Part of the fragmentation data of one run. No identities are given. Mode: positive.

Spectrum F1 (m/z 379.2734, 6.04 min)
strong (>30%): 379.2729
medium (5-30%): 157.0771 377.3117
weak (<5%): 107.0562 121.0773 142.0515 159.0945 171.0965 183.0963 195.0981 197.1131 198.1150 211.1294 225.1481 235.1313 250.1559 252.1640 339.2033

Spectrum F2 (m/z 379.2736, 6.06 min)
strong (>30%): 379.2730
medium (5-30%): 83.0555 84.0579 91.0227 124.0895 130.9760 133.0808 321.2010 339.2091 340.2072 377.3084
weak (<5%): 98.9910 109.0709

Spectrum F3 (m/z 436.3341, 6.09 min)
strong (>30%): 98.9546 154.9876 337.2619 436.3325
medium (5-30%): 81.0404 83.0553 86.0658 95.0569 107.0558 109.0727 137.1057 139.0163 147.0930 162.9760 177.1395 263.2239 338.2647 339.2756

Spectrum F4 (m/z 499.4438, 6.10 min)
strong (>30%): 86.0662 236.1333
medium (5-30%): 104.0431 104.0765 137.1099 237.1393 408.4175 480.3706 482.3771 496.5054 497.2806 497.3569
weak (<5%): 102.0252 123.0860 144.0750 157.0779 239.0901 457.2282

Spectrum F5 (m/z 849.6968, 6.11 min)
strong (>30%): 419.2690 457.2281
medium (5-30%): 135.0941 140.9923 184.9595 245.2100 337.2625 420.2775 435.2458 451.3057 452.3160 453.3261 455.2135 455.2699 458.2355 459.2414 461.2650 462.2609

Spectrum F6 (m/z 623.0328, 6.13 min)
strong (>30%): 540.0040 623.0311
medium (5-30%): 331.9424 351.9513 393.9627 413.9665 415.9648 455.9839 475.9899 477.9835 541.0041 558.0145
weak (<5%): 353.9482

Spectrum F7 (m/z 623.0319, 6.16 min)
strong (>30%): 540.0045 623.0320
medium (5-30%): 331.9436 351.9500 393.9622 413.9714 415.9654 455.9802 475.9886 477.9845 541.0071 558.0148
weak (<5%): 269.9222

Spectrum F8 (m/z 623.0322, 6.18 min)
strong (>30%): 477.9854 540.0046 558.0139 623.0319
medium (5-30%): 331.9427 351.9494 393.9623 413.9695 415.9637 455.9818 457.9832 475.9875 541.0101

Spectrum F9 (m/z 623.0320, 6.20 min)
strong (>30%): 540.0031 623.0315
medium (5-30%): 331.9422 351.9518 393.9621 413.9712 415.9701 455.9812 475.9872 477.9828 541.0076 558.0140
weak (<5%): 373.9561 457.9788

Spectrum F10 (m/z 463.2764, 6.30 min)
strong (>30%): 158.9826 461.2598 463.2753
medium (5-30%): 419.2486

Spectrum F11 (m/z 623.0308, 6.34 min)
strong (>30%): 477.9862 540.0033 558.0123 623.0317
medium (5-30%): 331.9416 351.9532 353.9456 393.9623 413.9706 415.9656 455.9789 475.9894 541.0081
weak (<5%): 289.9286 352.9352 478.9846

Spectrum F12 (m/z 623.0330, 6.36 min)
strong (>30%): 477.9837 540.0044 623.0326
medium (5-30%): 289.9294 331.9433 351.9516 353.9486 393.9629 413.9691 415.9654 455.9829 457.9769 475.9891 541.0087 558.0118
weak (<5%): 269.9240 311.9383 395.9550

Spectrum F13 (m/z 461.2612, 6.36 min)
strong (>30%): 158.9831
medium (5-30%): 86.0674 139.0141 159.9870 357.2281 419.2484 461.2614
weak (<5%): 81.0403 194.9814 420.2482

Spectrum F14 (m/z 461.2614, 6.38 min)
strong (>30%): 158.9829
medium (5-30%): 159.9858 283.2233 339.2767 419.2467 420.2549 459.2334 461.2585
weak (<5%): 207.0808

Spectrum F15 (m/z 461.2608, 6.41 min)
strong (>30%): 158.9822 419.2469
medium (5-30%): 159.9881 194.9821 420.2534 461.2575
weak (<5%): 283.2262

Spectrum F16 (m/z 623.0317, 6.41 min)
strong (>30%): 477.9841 540.0036 623.0309
medium (5-30%): 289.9306 331.9417 351.9518 393.9612 413.9710 415.9670 455.9807 475.9890 541.0020 558.0147
weak (<5%): 269.9252 290.9152 395.9559

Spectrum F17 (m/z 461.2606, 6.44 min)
strong (>30%): 158.9825
medium (5-30%): 86.0660 139.0164 159.9871 176.9937 283.2318 339.2816 419.2472 420.2500 459.2474 461.2670
weak (<5%): 81.0401 96.0592 120.9399 121.0724 458.2316

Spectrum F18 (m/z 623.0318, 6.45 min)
strong (>30%): 477.9852 540.0042 623.0320
medium (5-30%): 269.9206 331.9438 351.9535 393.9640 413.9678 415.9641 455.9818 475.9895 541.0060 558.0127
weak (<5%): 290.9153 329.9491 353.9434 457.9757

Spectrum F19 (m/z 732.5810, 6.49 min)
strong (>30%): 470.3441 732.5795
medium (5-30%): 236.1322 452.3295 471.3430 480.3627 498.3723 499.3800
weak (<5%): 144.0808 162.0975 184.0540 200.9563 237.1349 337.2617 453.3235 472.3542 473.3565 481.3681

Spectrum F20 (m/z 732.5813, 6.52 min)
strong (>30%): 732.5793
medium (5-30%): 236.1342 452.3364 462.2049 470.3432 471.3446 480.3646 498.3750 499.3721
weak (<5%): 144.0814 184.0547 200.1101 237.1371 472.3570 481.3612 531.4053 643.4907 730.5463

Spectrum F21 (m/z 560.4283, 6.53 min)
strong (>30%): 158.0585 214.1253
medium (5-30%): 159.0627 215.1271 254.1232 266.1226 324.2098 486.3910 528.3990 529.4057
weak (<5%): 86.0666 392.2744

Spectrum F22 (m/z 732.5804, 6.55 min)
strong (>30%): 470.3428 732.5790
medium (5-30%): 236.1327 452.3307 471.3477 480.3625 498.3760 499.3794
weak (<5%): 144.0764 184.0532 237.1369 453.3376 472.3559 491.3705 500.3811 531.4010 730.5607

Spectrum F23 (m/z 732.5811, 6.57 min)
strong (>30%): 470.3440 732.5805
medium (5-30%): 236.1322 452.3290 471.3470 472.3586 480.3651 498.3755 499.3805
weak (<5%): 105.0412 144.0779 184.0542 237.1372 454.3424 481.3690 491.3666 642.4741

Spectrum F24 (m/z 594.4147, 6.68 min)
strong (>30%): 248.1129
medium (5-30%): 105.0416 149.1100 204.1189 249.1158 518.3954 520.3775 562.3894 563.3903
weak (<5%): 81.0396 170.0719 288.1069 300.1109 426.2558 521.3762

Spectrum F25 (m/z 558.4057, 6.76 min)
strong (>30%): 86.0661
medium (5-30%): 87.0703 361.1833 417.2449 473.3182
weak (<5%): 88.0806

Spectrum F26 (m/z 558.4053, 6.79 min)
strong (>30%): 86.0666
medium (5-30%): 87.0683 361.1828 417.2491
weak (<5%): 124.0158 305.1201

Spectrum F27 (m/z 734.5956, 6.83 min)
strong (>30%): 732.5807 734.5947
medium (5-30%): 184.0535 236.1324 454.3454 457.2312 470.3433 472.3573 473.3632 498.3737 499.3784
weak (<5%): 144.0785 162.0910 365.0973 471.3455 480.3592 500.3814 575.5046

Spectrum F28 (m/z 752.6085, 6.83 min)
strong (>30%): 490.3691 752.6064
medium (5-30%): 236.1354 480.3597 491.3695 498.3745 599.5125 749.5289 750.5388
weak (<5%): 184.0538 265.0930 457.2314 492.3840 499.3745 636.4652 651.4551 667.4817 669.5057

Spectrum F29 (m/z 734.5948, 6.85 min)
strong (>30%): 472.3558 498.3755 734.5952
medium (5-30%): 184.0528 236.1319 470.3476 473.3606 499.3812 732.5825
weak (<5%): 162.0895 200.9556 365.0977 437.1908 457.2284 471.3474 474.3596 480.3705 644.4972

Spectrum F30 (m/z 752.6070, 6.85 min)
strong (>30%): 490.3672 752.6076
medium (5-30%): 184.0526 236.1329 480.3593 491.3764 498.3754 599.5056 749.5187 750.5279
weak (<5%): 236.0851 276.2500 365.1003 492.3739 499.3733 635.4645 667.4882 669.5001

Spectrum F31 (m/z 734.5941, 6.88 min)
strong (>30%): 734.5942
medium (5-30%): 236.1330 454.3438 470.3409 472.3587 473.3609 480.3598 498.3745 499.3779 732.5759
weak (<5%): 86.0665 144.0796 146.8899 184.0533 365.0924 455.3476 471.3452 500.3777

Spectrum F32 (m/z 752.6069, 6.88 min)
strong (>30%): 752.6080
medium (5-30%): 236.1331 480.3611 490.3698 491.3766 498.3736 599.5085 749.5281 750.5311
weak (<5%): 184.0509 237.1340 276.2545 454.3465 472.3561 600.5085 635.4573 653.4751 669.5115

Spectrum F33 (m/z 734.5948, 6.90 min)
strong (>30%): 472.3598 498.3745 734.5968
medium (5-30%): 184.0523 236.1341 454.3472 470.3426 473.3629 480.3618 499.3790 732.5803
weak (<5%): 144.0781 163.9858 205.0544 237.1397 365.0971 471.3470 597.4802

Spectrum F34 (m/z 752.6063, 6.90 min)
strong (>30%): 490.3692 752.6063
medium (5-30%): 184.0543 480.3629 498.3727 599.5040 669.5031 749.5226
weak (<5%): 205.0500 236.1290 365.1004 491.3720 496.3606 499.3745 635.4672 653.4796 663.3533 750.5274

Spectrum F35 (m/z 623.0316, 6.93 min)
strong (>30%): 540.0040 558.0143 623.0316
medium (5-30%): 269.9228 289.9297 331.9395 351.9490 393.9628 413.9709 415.9656 455.9825 457.9761 475.9871 477.9854 541.0043 559.0162
weak (<5%): 291.9263 311.9395

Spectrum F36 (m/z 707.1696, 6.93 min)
strong (>30%): 707.1702
medium (5-30%): 355.0587 357.0590 474.3770
weak (<5%): 86.0648 223.0463 236.1352 281.0360 297.0661 356.0602 361.0164 365.0935 446.3427 470.3440 472.3582 475.3784 498.3724 705.4884

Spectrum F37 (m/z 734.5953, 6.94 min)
strong (>30%): 734.5951
medium (5-30%): 184.0497 236.1333 454.3456 470.3487 472.3586 473.3649 480.3625 498.3747 499.3772 732.5769
weak (<5%): 365.0962 575.5040 597.4861 619.4626 620.4687 637.4736 718.4517

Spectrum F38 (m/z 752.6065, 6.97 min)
strong (>30%): 752.6051
medium (5-30%): 86.0652 184.0522 236.1341 480.3643 490.3689 491.3861 498.3771 599.5082 635.4578 669.5194 749.5306
weak (<5%): 263.2248 337.2579 611.5311 733.4310 734.5986 750.5341

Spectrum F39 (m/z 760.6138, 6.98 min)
strong (>30%): 498.3762 760.6118
medium (5-30%): 184.0522 236.1331 480.3625 499.3801 758.5966
weak (<5%): 144.0778 481.3624 496.3598 500.3793 575.5007 599.5054 757.4466

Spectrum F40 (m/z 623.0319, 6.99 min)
strong (>30%): 477.9827 540.0042 558.0174 623.0328
medium (5-30%): 331.9418 351.9488 373.9578 393.9620 413.9705 415.9687 455.9808 475.9895 478.9842 541.0079
weak (<5%): 457.9747

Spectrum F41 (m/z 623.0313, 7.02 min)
strong (>30%): 477.9829 540.0024 623.0314
medium (5-30%): 331.9429 351.9481 353.9460 393.9606 413.9685 415.9687 455.9806 475.9888 541.0059 558.0126
weak (<5%): 125.9663 248.9660 289.9267 373.9504 457.9828

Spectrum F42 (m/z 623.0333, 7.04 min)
strong (>30%): 540.0043 623.0326
medium (5-30%): 289.9318 331.9435 351.9547 393.9610 413.9685 415.9696 455.9854 475.9890 477.9863 541.0065 558.0157
weak (<5%): 333.9399 353.9475 478.9869

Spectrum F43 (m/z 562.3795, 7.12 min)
strong (>30%): 86.0659
medium (5-30%): 282.2635 310.2991 559.5151 560.5198
weak (<5%): 87.0692 105.0397 560.3817

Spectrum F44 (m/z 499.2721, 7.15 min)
strong (>30%): 236.1336 499.2701
medium (5-30%): 86.0664 192.9892 237.1397 365.1057 480.3656 497.3747
weak (<5%): 87.0158 122.0756 158.9409 162.8828 184.8698 200.9527

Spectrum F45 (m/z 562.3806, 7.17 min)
strong (>30%): 86.0659
medium (5-30%): 87.0692 282.2656 310.2990 365.0993 559.5122 560.5159
weak (<5%): 88.0830

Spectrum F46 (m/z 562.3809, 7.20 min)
strong (>30%): 86.0662 282.2660 310.2981 559.5173
medium (5-30%): 87.0687 88.0806 105.0417 122.0709 205.0505 281.2827 283.2721 299.2910 309.3125 327.3267 365.0935 559.3808 560.3930 560.5157

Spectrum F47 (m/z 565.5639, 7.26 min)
strong (>30%): 282.2655 310.2994
medium (5-30%): 86.0658 281.2840 283.2690 299.2924 300.2983 309.3134 311.3004 327.3258 328.3242 565.5673
weak (<5%): 562.3860

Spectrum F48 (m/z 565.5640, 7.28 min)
strong (>30%): 282.2660 310.2989
medium (5-30%): 86.0657 281.2816 283.2700 299.2928 300.2954 309.3134 311.3027 327.3263 565.5620

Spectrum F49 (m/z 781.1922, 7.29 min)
strong (>30%): 781.1908
medium (5-30%): 184.0517 695.5232 696.5250
weak (<5%): 86.0657 207.9846 224.0480 284.9954 299.0431 355.0643 356.0621 357.0614 365.1010 371.0899 372.0882 373.0898 415.2725 708.5539

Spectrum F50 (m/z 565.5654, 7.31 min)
strong (>30%): 282.2659 310.2990
medium (5-30%): 86.0665 281.2799 283.2691 299.2927 309.3152 311.3032 327.3253 328.3287 565.5623
weak (<5%): 300.2985

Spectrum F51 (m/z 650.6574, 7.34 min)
strong (>30%): 86.0658 282.2663 310.2998
medium (5-30%): 281.2815 283.2672 299.2910 309.3119 311.3034 327.3271 365.0958 565.5623 566.5645 647.4148 648.4302
weak (<5%): 328.3308 517.1849 587.5418 647.4697

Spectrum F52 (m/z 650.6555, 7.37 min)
strong (>30%): 86.0661 282.2647 310.2993 565.5622
medium (5-30%): 87.0693 176.0420 205.0485 281.2787 299.2906 300.2893 309.3129 311.3014 327.3277 328.3289 365.0928 479.2169 566.5690 648.4259

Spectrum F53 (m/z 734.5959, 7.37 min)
strong (>30%): 472.3585 734.5953
medium (5-30%): 236.1327 454.3515 473.3604 498.3756 499.3777
weak (<5%): 86.0693 144.0783 176.0455 380.8890 455.3495 470.3589 480.3587 481.3605 500.3759 588.5531 732.5809

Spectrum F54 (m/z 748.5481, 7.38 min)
strong (>30%): 86.0662 746.5953
medium (5-30%): 197.0607 236.1331 358.1593 365.0909 484.3586 485.3670 490.3750 491.3856 495.2805 498.3718 499.3818 551.3444 607.3903 663.4585 745.4185 745.5071

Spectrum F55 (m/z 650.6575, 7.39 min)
strong (>30%): 86.0662 282.2640 310.2997
medium (5-30%): 87.0667 88.0826 281.2813 299.2898 300.2984 309.3153 327.3270 365.0951 565.5605 566.5703 587.5403 647.4393
weak (<5%): 123.0938 164.9092 215.0019

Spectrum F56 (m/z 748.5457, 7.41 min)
strong (>30%): 86.0660 746.5961
medium (5-30%): 87.0700 130.0583 162.0870 205.0507 236.1260 365.0974 484.3607 485.3571 490.3721 491.3661 498.3760 551.3253 552.3286 607.4047 663.4539
weak (<5%): 608.4124

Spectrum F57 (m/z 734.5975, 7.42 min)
strong (>30%): 472.3595 734.5968
medium (5-30%): 236.1337 454.3488 473.3651 498.3759 499.3752
weak (<5%): 86.0632 144.0765 202.0253 311.2529 365.0977 470.3435 474.3864 480.3613 575.5103 644.4912 732.5739

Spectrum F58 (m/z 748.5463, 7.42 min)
strong (>30%): 86.0662 746.5987
medium (5-30%): 87.0699 236.1335 365.1025 367.1133 484.3547 490.3802 498.3806 551.3218 604.5441 607.3928 663.4644 748.5516
weak (<5%): 102.0274 122.0699 499.3802 664.4747

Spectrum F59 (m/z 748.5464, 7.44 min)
strong (>30%): 86.0660 746.5916
medium (5-30%): 87.0688 236.1356 365.0957 484.3504 490.3692 495.2674 498.3741 551.3266 608.4279
weak (<5%): 88.0817 105.0400 109.0732 480.3595 745.6276

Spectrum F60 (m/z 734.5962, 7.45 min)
strong (>30%): 734.5966
medium (5-30%): 236.1310 454.3474 472.3583 473.3629 480.3681 498.3738 499.3760
weak (<5%): 123.0526 130.0633 265.1262 365.0954 455.3548 457.2423 470.3444 575.5006 657.5449 732.5740

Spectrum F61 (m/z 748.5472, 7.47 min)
strong (>30%): 86.0662
medium (5-30%): 88.0823 365.0915 437.2131 480.3655 484.3567 485.3560 490.3752 498.3728 499.3832 551.3210 663.4542 746.5989
weak (<5%): 495.2502 607.3849

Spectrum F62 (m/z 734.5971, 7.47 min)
strong (>30%): 734.5968
medium (5-30%): 236.1326 454.3473 472.3579 473.3619 480.3645 498.3758 499.3758
weak (<5%): 86.0644 162.0920 205.0493 286.8267 365.1031 470.3337 471.3448 474.3745 731.5510 732.5781

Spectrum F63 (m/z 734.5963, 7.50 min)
strong (>30%): 734.5970
medium (5-30%): 236.1324 472.3580 473.3663 480.3582 498.3740 499.3789 732.5737
weak (<5%): 144.0774 162.0841 365.0981 437.1898 454.3521 474.3660 500.3787 575.4962 637.4803 645.4935

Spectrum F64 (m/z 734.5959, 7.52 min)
strong (>30%): 734.5947
medium (5-30%): 236.1339 454.3501 472.3612 498.3728 499.3793
weak (<5%): 86.0662 144.0818 184.9601 237.1357 365.0960 470.3432 473.3630 480.3667 481.3692 575.4972 731.5466 732.5784

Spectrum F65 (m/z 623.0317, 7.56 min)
strong (>30%): 477.9858 540.0038 623.0302
medium (5-30%): 205.0503 291.9302 331.9409 351.9519 365.0953 373.9554 393.9640 413.9695 415.9623 455.9847 457.2268 475.9919 541.0047 558.0176 559.0146

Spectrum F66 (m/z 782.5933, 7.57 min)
strong (>30%): 184.0527 695.5228 696.5297 782.5952
medium (5-30%): 86.0660 104.0790 105.0423 146.9573 315.1595 318.0961 365.0953 415.2739 465.2347 503.3626 600.5088 708.5609 709.5728

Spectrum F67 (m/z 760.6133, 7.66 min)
strong (>30%): 498.3754 760.6105
medium (5-30%): 236.1334 480.3625 499.3804
weak (<5%): 184.0525 481.3740 500.3799

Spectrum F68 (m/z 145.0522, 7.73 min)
strong (>30%): 128.0238
medium (5-30%): 62.8972 101.0073 121.9395 129.0227 131.9356 145.0521
weak (<5%): 86.0649

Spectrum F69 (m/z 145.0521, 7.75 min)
strong (>30%): 128.0240
medium (5-30%): 62.8977 64.8940 121.9419 123.9391 129.0251 130.0157 131.9352 145.0525
weak (<5%): 117.0321

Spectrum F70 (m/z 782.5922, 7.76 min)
strong (>30%): 184.0547 695.5224 696.5336 782.5914
medium (5-30%): 107.0572 175.0103 200.9567 365.0938 415.2768 417.2878 696.4766 697.5359 708.5551 723.5600 780.5358
weak (<5%): 445.3039 698.5246

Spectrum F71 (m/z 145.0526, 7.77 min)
strong (>30%): 128.0244 145.0525
medium (5-30%): 62.8969 86.0667 101.0101 121.9412 129.0214 131.9364
weak (<5%): 64.8931 77.0068 84.0118 91.0243 123.9416 130.0234

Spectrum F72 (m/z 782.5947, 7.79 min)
strong (>30%): 184.0544 695.5245 696.5299 782.5945
medium (5-30%): 205.0487 258.9260 343.2108 365.0992 417.2887 598.4909 599.5041 665.0672 697.5334 708.5524 709.5585 726.6211 779.4288 779.5186

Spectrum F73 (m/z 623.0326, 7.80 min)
strong (>30%): 477.9822 539.9997 623.0318
medium (5-30%): 290.9156 331.9442 351.9466 365.0983 393.9644 395.9568 413.9708 415.9649 455.9823 475.9878 541.0090 558.0107 621.4054
weak (<5%): 537.5349 620.3988

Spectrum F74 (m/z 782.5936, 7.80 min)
strong (>30%): 184.0516 695.5234 696.5255 782.5961
medium (5-30%): 205.0523 697.5246 708.5555 709.5569
weak (<5%): 86.0681 357.1921 362.9607 461.2156 723.5130

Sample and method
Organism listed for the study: Several mushrooms species
Instrument: impact HD
Material: mushroom fruiting body tissue
Extract: methanol
Setting: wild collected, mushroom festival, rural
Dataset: Mount Pisgah Mushrooms 2019 Samples
